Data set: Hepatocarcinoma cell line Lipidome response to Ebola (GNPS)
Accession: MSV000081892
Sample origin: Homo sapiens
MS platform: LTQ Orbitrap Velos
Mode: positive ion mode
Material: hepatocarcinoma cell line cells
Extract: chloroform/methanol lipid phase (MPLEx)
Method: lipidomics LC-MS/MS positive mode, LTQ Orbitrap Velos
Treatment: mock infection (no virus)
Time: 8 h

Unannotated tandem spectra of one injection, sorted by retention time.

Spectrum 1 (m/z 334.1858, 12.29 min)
strong (>30%): 316.2731 317.1531
medium (5-30%): 101.1207 109.0687 111.1240 115.1280 123.1239 125.1455 141.1368 149.0448 157.1618 167.1841 169.1256 171.2175 187.1733 204.1806 243.1444 260.1684 274.2495 288.2389 299.3316 306.3649

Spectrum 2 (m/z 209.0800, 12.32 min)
strong (>30%): 149.0095 167.0870 191.0497
medium (5-30%): 151.1702
weak (<5%): 113.0954 135.0978 139.1312 153.0645 163.1691 181.2074

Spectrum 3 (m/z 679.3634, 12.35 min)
strong (>30%): 661.5417 662.6075
medium (5-30%): 310.1505 326.9805 339.2238 349.2378 363.2939 365.4348 373.1897 391.2104 417.2573 435.3731 489.2683 493.4446 535.3230 549.3005 564.7000 603.6674 619.3243 621.3591 622.2646 623.3740

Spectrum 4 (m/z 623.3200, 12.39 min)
strong (>30%): 433.1550 434.1581 623.3180
medium (5-30%): 147.1172 148.1206 244.9978 295.1098 377.0922 378.0960 435.1610
weak (<5%): 189.1643 190.1675 223.0528 239.0471 296.1134 321.0292 322.0326 510.1885 566.2519

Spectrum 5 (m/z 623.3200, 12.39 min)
strong (>30%): 433.2405 434.2256 510.2823 566.3364
medium (5-30%): 241.2462 242.2753 271.2526 272.2754 279.1676 280.1785 321.1388 335.2294 336.2625 352.2500 377.1446 378.1337 435.2343 454.2114 509.2826 511.2291 565.3101 567.3107

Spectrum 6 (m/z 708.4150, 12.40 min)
strong (>30%): 621.3690
medium (5-30%): 367.2831 464.3110 504.4292 520.2930 620.5920 622.2537 648.5355 650.5021 651.4827 689.5870 691.5442
weak (<5%): 239.1837 399.2750 463.3721 563.2886 570.4165 577.2750 602.2701 610.4832 680.7094 690.7618

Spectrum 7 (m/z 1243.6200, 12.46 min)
strong (>30%): 621.3705 622.4843 623.4381
weak (<5%): 433.1849 566.3569

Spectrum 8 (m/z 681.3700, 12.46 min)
strong (>30%): 621.4114 622.3809 639.2995
medium (5-30%): 451.4245 663.4719 672.0107
weak (<5%): 237.1425 263.0511 323.1320 351.1759 353.0939 363.2940 379.4282 381.2140 424.5109 563.4758 578.9768 593.3134 595.3534 624.4165 625.3524 662.4398

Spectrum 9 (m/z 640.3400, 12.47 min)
strong (>30%): 433.2017 434.1770 584.3063 623.4140
medium (5-30%): 387.1840 388.2044 510.3290 520.5269 528.5511 558.5801 580.4281 583.3495 605.4293 622.3297
weak (<5%): 181.1514 353.3627 388.8597 395.2255 490.1776 522.5061 562.3445 596.6251

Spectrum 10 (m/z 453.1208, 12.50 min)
strong (>30%): 223.0524 397.0610 453.1239
medium (5-30%): 159.0807 241.0629 279.1151 297.1257
weak (<5%): 143.0858 175.0159 205.0417

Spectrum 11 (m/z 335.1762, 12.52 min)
strong (>30%): 243.1674 271.2068 279.1285
medium (5-30%): 205.0129 213.2326 215.1939 223.0785 277.1807 281.2309 305.1563 317.2817
weak (<5%): 159.1619 197.1480 231.2494 249.1385 253.2685 283.2409 295.2646

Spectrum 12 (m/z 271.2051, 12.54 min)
strong (>30%): 159.0895 215.1288
medium (5-30%): 225.1721 253.1392
weak (<5%): 125.1605 137.1083 145.1226 197.1375 201.1272 211.0655 213.1542

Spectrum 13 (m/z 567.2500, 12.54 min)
strong (>30%): 377.0918 378.0952 511.1923 567.2527
medium (5-30%): 147.1164 159.0801 215.1425 216.1464 217.1504 223.0525 224.0552 271.2070 272.2092 273.2127 279.1149 280.1183 281.1168 337.1832 379.0993 454.1262 455.1306 510.1852

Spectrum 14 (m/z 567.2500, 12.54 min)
strong (>30%): 510.2343 511.2276
medium (5-30%): 272.2493 335.1588 336.1674 337.1663 454.1302 455.1031 509.2117
weak (<5%): 215.1515 216.1934 241.2453 243.2237 271.1733 273.2873 279.1005 280.1945 281.1510 437.3794 453.1774 507.2321 549.4197

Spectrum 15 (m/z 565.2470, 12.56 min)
strong (>30%): 509.1918
medium (5-30%): 271.1813 279.0937 335.1682 453.1230
weak (<5%): 215.1481 241.1849

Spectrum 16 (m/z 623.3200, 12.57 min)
strong (>30%): 433.1547 434.1577 623.3177
medium (5-30%): 147.1171 244.9976 377.0917 378.0954 435.1602
weak (<5%): 148.1205 189.1642 190.1678 223.0521 239.0471 246.0018 279.1148 295.1096 296.1139 321.0292 322.0307 510.1914 566.2515

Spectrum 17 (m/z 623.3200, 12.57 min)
strong (>30%): 434.1930 510.2382 511.2465 566.3086 567.2971
medium (5-30%): 241.1771 242.2769 271.2457 272.2136 279.1719 335.2603 336.2042 337.2102 377.0918 433.2046 435.2642 454.2085 509.2141 565.3982
weak (<5%): 215.2254 216.2503 273.2616

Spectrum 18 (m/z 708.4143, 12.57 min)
strong (>30%): 621.3453 622.6632 689.5047 691.4977
medium (5-30%): 184.2181 373.2441 405.2139 418.2138 444.2691 475.0240 483.4333 534.3297 578.4443 619.4060 634.4064 635.4727 648.4808 649.4587 650.3005 651.5439 677.4683 700.1374

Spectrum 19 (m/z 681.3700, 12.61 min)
strong (>30%): 437.3033 551.3752 621.3530 622.4805 623.4839 663.6031 664.5251
medium (5-30%): 184.0930 309.2135 337.1994 381.2393 409.2429 435.4366 449.3669 493.0645 523.3994 533.3503 607.3583 625.1082 637.1674 639.4382 673.1740

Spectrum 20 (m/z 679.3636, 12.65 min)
strong (>30%): 184.1205 619.4229 661.3809 662.5540
medium (5-30%): 267.1657 289.2610 303.2982 331.2680 347.2747 381.1428 391.2061 449.4355 451.3836 493.5190 519.3895 549.3599 562.3118 579.3264 633.5248 635.3403 636.4526 644.3193

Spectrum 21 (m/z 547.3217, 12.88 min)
strong (>30%): 529.4037 530.3664
medium (5-30%): 237.2098 265.2725 303.2085 311.2696 313.3362 357.1322 361.2242 417.3016 431.4147 447.3832 459.3549 473.3272 487.3551 489.2679 503.3246 511.6022 512.2936 528.5339
weak (<5%): 211.2520 488.5522

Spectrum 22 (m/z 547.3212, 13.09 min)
strong (>30%): 529.3722 530.3480
medium (5-30%): 121.0797 123.0780 135.0844 149.1199 209.2455 237.1925 265.2383 311.3257 321.3024 417.2377 447.2758 459.3409 473.3108 485.4624 487.2973 488.7358 489.4071 511.3670 512.3386 528.5361

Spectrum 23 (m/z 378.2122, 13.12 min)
strong (>30%): 99.0480 101.1245 111.1283 113.1095 115.0942 141.1599 157.0737 248.1590 360.2951 361.2454
medium (5-30%): 85.0718 125.1400 142.1790 171.1925 231.1905 289.2104 290.2980 318.1609 320.2366 342.3365 343.3541 359.2592

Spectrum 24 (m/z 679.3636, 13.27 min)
strong (>30%): 184.0399
medium (5-30%): 185.0181 549.4015 619.4561 661.6385 662.6183
weak (<5%): 477.3680 491.3710 521.3821 565.3318 591.4358 605.3791 621.4711 633.5533 660.9094

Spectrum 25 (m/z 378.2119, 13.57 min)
strong (>30%): 97.0994 99.1151 113.0344 115.1106 123.0975 157.1620 248.1727 360.3164 361.2066
medium (5-30%): 101.1255 109.0818 111.1067 131.0622 141.0199 155.1911 290.2901 318.3571 320.1807 332.2204 342.3025 343.1434 359.2769

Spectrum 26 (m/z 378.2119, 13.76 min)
strong (>30%): 97.1104 99.1246 101.1362 111.0293 113.0666 115.0521 157.1058 248.2599 360.3144 361.2050
medium (5-30%): 85.0430 95.0434 123.0595 141.1654 155.0533 195.0903 231.1867 318.1753 319.2955 332.2604 343.1423 359.4379

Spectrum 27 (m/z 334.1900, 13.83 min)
strong (>30%): 316.3183 317.1431
medium (5-30%): 97.0731 99.1019 101.1166 109.1222 111.1026 113.0654 115.1204 139.1338 149.1848 157.1088 167.1354 169.1797 171.1122 243.0742 274.2429 289.2665 292.2534 298.3322 299.2491 325.9429

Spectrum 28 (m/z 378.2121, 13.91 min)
strong (>30%): 97.1237 99.0588 111.1339 123.1323 248.1847 360.1801 361.1682
medium (5-30%): 95.0804 113.0938 131.1123 137.1669 141.1357 142.1511 155.1812 157.1250 171.1839 311.2220 315.3024 316.2820 318.1785 334.1491 343.2946

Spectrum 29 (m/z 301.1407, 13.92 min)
strong (>30%): 283.1780
medium (5-30%): 123.1178 137.1370 153.1557 183.2022 213.1354 227.2881 231.2620 241.2413 243.2633 255.2397 259.1785 265.2569 267.2239 273.1916 284.1841
weak (<5%): 169.0899 175.1640 177.1061 245.0741 246.2770 258.2403

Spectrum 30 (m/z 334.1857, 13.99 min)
strong (>30%): 101.1332 316.2401 317.2432
medium (5-30%): 85.0737 97.1279 99.1370 111.0794 113.0927 141.1308 149.0768 153.1766 155.0494 157.0691 167.0492 169.0564 171.1442 204.0385 267.2133 271.2055 274.2494 288.3135 298.2607

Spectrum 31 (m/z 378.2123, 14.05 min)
strong (>30%): 99.1123 101.0625 113.0679 115.1386 123.1058 141.1483 142.1578 157.1676 248.1974 343.2205 360.3566 361.1645
medium (5-30%): 109.1031 111.1475 137.0722 171.1907 231.0539 287.2810 315.3733 318.3095 319.1516 342.3165

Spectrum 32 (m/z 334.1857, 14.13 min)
strong (>30%): 316.2196 317.2450
medium (5-30%): 101.1254 109.0437 110.9867 113.0449 123.1481 141.1469 149.1634 157.1709 164.0707 167.1693 169.1020 171.1508 204.2029 243.2845 251.1035 257.1304 271.1997 274.1499 288.3501 299.2512

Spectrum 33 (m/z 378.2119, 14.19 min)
strong (>30%): 99.0925 115.1455 141.1402 157.0626 248.1237 360.3026 361.2047
medium (5-30%): 101.1284 109.0842 111.0972 113.0651 123.1247 137.0168 142.1414 171.0226 289.2079 290.2240 301.1353 318.0650 342.2046 343.1971 363.0903

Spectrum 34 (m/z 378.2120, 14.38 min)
strong (>30%): 97.0450 99.0603 113.1061 115.0645 141.1626 157.0772 248.1595 359.3362 360.2704 361.2101
medium (5-30%): 109.0330 125.0878 142.1478 151.1726 171.1683 287.2460 290.2004 311.2661 318.3166 334.2776 336.2409 343.2626

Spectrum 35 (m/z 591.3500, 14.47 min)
strong (>30%): 533.2211 573.3696 574.3937
medium (5-30%): 211.1730 401.2667 403.2340 417.3250 418.2584 461.2774 477.2274 491.0804 503.4120 529.4880 531.2601 545.2911 547.3058 555.3480 556.3445
weak (<5%): 303.2361 445.3224 459.2933 515.4390

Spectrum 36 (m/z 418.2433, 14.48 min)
strong (>30%): 127.1085 275.1241 401.3383
medium (5-30%): 85.1112 149.0233 151.1837 249.2271 261.1037 289.2449 293.1707 307.2079 319.2206 331.3477 359.2271 361.3177 363.2149 373.3513 375.1472 383.2565 402.2125
weak (<5%): 279.0916 391.3375

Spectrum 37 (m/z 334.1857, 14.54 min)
strong (>30%): 101.1374 113.0400 171.0686 316.2481 317.1910
medium (5-30%): 115.0913 129.0514 139.0030 149.1300 157.1677 165.1956 169.1192 204.2445 243.1953 246.2571 257.1440 259.9333 274.3098 288.1130 292.2706 299.1944 306.2812

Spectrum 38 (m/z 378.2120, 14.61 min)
strong (>30%): 97.1082 99.1351 113.1545 115.1168 123.0891 141.1367 157.1680 248.1964 360.4407 361.2476
medium (5-30%): 101.1268 109.0862 125.1668 195.2458 231.1471 262.0823 304.2742 311.3051 315.1295 318.1862 342.2499 359.4061

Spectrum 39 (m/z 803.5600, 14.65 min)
strong (>30%): 219.1745 220.1779
medium (5-30%): 221.1813 333.1709 716.4440
weak (<5%): 122.1577 179.8898 204.9869 276.1750 322.0935 322.1194 394.0288 432.5279 504.1003 516.2632 533.1153 571.4382 609.2142

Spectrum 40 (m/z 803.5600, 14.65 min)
strong (>30%): 219.1858 220.1438 786.6029
medium (5-30%): 221.1413 729.3810 730.4580 785.0333 785.9433
weak (<5%): 203.1470 204.1989 561.3723 562.3535 715.4939 784.0232

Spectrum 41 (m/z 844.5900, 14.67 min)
strong (>30%): 264.3315 626.2732 713.8357 714.5580 743.5908 785.7609 825.9818 826.7517 827.8196
medium (5-30%): 323.1461 410.8033 467.3383 485.4127 502.5241 656.4803 664.5659 670.4666 671.5632 724.5090 756.7516 784.9828 786.6334

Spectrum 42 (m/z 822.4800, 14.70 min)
strong (>30%): 604.3214
medium (5-30%): 300.3029 386.1811 518.3275 549.4858 692.5370 737.2528 761.6717 762.5839 763.6298 764.4772 766.6279 803.7026 804.7104
weak (<5%): 548.4649 552.1564 608.3698 702.4741 734.0162 735.1902 778.2687 786.4089

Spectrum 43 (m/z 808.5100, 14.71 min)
strong (>30%): 370.1749 371.1778 589.3461 808.5168
medium (5-30%): 152.0073 219.1751 220.1785 241.1573 242.1605 588.3425 590.3487
weak (<5%): 153.0112 372.1805 807.0034

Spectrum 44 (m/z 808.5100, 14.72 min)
strong (>30%): 370.2284 371.1974 588.4930 589.4116
medium (5-30%): 241.2084 590.3491
weak (<5%): 242.2170 372.2085

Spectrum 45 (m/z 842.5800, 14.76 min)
strong (>30%): 193.0275 211.0720 307.2529 367.3618 371.1888 384.3495 385.1432 391.1917 399.4233 465.4240 482.1088 547.5383 640.2251 657.0046 703.6298 712.6659 729.7621 738.3859 779.5212 783.8345 824.4535 825.5625

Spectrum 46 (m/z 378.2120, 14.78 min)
strong (>30%): 99.0498 113.1197 115.0291 123.0263 360.3124 361.2240
medium (5-30%): 95.0894 101.0590 109.1294 111.0972 121.1562 137.1640 139.1468 141.1766 156.9573 231.1872 248.1750 290.1077 311.2863 318.1805 342.0634 343.2296

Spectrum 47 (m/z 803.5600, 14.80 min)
strong (>30%): 219.1747 220.1781
medium (5-30%): 221.1810
weak (<5%): 108.1333 123.0433 184.0735 256.8082 317.0411 355.9770 452.1962 453.9893 564.2189 584.4539 591.7230 621.9598 624.4277 630.0344 644.9343 681.0722 715.4277 716.4307 782.5608

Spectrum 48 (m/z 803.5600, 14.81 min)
strong (>30%): 219.1875 220.1601 786.6127
medium (5-30%): 203.1144 221.1521 730.5314 785.7014
weak (<5%): 204.1073 561.4945 562.3774 674.4824 715.6193 716.6160 728.5850 729.7183 784.4290

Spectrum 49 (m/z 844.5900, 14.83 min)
strong (>30%): 221.9515 469.2540 702.7408 714.5646 724.5135 756.8921 781.5080 784.0825 784.8544 785.7916 786.5729 800.4185 826.8438 827.6976
medium (5-30%): 484.3192 614.6325 726.3832 732.5485 743.7316 808.6821 809.5189 826.0010

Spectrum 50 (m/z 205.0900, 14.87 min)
strong (>30%): 149.1091 187.1571
medium (5-30%): 121.1597 123.0216 145.1451 163.1699 177.2133
weak (<5%): 135.1368 159.0907 170.0778

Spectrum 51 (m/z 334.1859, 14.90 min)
strong (>30%): 101.0983 115.1282 171.0802 316.3105 317.2680
medium (5-30%): 99.0856 109.1482 111.1490 125.1298 145.0467 149.1500 153.1201 167.1908 204.1887 249.0341 252.1805 257.1955 274.2448 276.2251 292.2373 298.1107 299.2088

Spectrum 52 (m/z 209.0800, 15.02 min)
strong (>30%): 148.9807 167.0508 191.0201
medium (5-30%): 163.0990 182.1999
weak (<5%): 113.1021 135.1178 139.1485 151.1922 173.1317

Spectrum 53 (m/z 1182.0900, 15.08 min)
strong (>30%): 601.1744 1163.7162 1164.6593 1165.3048
medium (5-30%): 573.4011 703.5989 706.0354 751.7600 809.6954 877.7280 879.7061 891.3291 895.8175 899.5320 903.7297 1076.5664 1092.0305 1096.3950 1121.6992 1122.4519 1139.0273 1139.7335

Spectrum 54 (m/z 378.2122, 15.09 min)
strong (>30%): 113.1278 115.0610 248.1664 360.2050 361.2486
medium (5-30%): 95.1042 97.1280 101.1194 109.0298 111.1349 123.0773 138.9770 141.1646 142.0856 157.1016 159.1730 289.2959 318.2459 327.1692 342.2265 343.2076 359.2480

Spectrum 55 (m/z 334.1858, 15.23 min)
strong (>30%): 316.2418 317.2535
medium (5-30%): 97.1252 99.0857 101.1341 109.0634 111.0668 113.0442 115.1375 141.1331 149.1531 157.0560 167.1475 169.1974 171.1867 187.1977 243.1807 274.2183 276.0128 298.3350 299.1831 319.1796

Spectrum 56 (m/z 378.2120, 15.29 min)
strong (>30%): 97.0622 99.1210 115.0869 123.0503 157.0602 248.1613 360.2605 361.2290
medium (5-30%): 85.0770 111.0323 113.0574 125.0902 137.0211 141.1724 142.1768 155.1624 171.1213 318.3587 320.3269 342.2190 343.2263 359.4448

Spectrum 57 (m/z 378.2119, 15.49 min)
strong (>30%): 99.1078 101.1260 111.1112 113.1085 115.1257 157.1239 359.3718 360.2839 361.3026
medium (5-30%): 123.1330 125.1016 137.0320 139.1362 141.1412 143.1850 179.1538 248.1018 289.3353 318.2153 319.2815 342.3484 343.2688

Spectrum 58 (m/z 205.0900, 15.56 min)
strong (>30%): 149.1471 187.2278
medium (5-30%): 145.1297 161.0651 163.1414 163.9982 177.1688
weak (<5%): 109.1237

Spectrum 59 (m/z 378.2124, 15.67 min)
strong (>30%): 99.0627 101.1235 113.1382 115.1335 123.1598 157.1269 248.1888 342.2829 360.3063 361.2335
medium (5-30%): 109.0989 127.1587 155.1372 159.1845 171.1168 181.2157 231.0006 311.2995 318.2709 320.3138 332.3578 359.3510

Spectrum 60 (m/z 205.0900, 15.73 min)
strong (>30%): 149.0479 187.2310
medium (5-30%): 145.1247 147.1635 161.1775 163.1965 164.0891 177.1121
weak (<5%): 110.0544 111.0831 130.9925 133.1398 159.1021

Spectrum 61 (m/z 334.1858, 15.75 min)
strong (>30%): 97.0988 101.1402 316.3077 317.2208
medium (5-30%): 99.1347 109.0585 113.1468 123.1437 125.1633 131.0828 152.0504 155.0958 157.1513 167.1379 171.1681 204.2604 271.2929 274.2464 290.0426 298.3112 299.2428 306.2837

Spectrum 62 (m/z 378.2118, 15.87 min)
strong (>30%): 97.0588 99.0873 111.0650 113.0560 115.1179 123.1567 141.0412 157.0991 248.1641 360.2677 361.2312
medium (5-30%): 95.1340 101.1113 109.1465 117.0980 159.0485 171.2128 231.2265 318.3224 343.3718 359.4351 363.2401

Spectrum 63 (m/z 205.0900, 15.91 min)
strong (>30%): 149.1329 187.1725
medium (5-30%): 123.1057 145.1327 147.1561 159.2018 161.1814 163.1517
weak (<5%): 104.0815 185.9946 188.1519
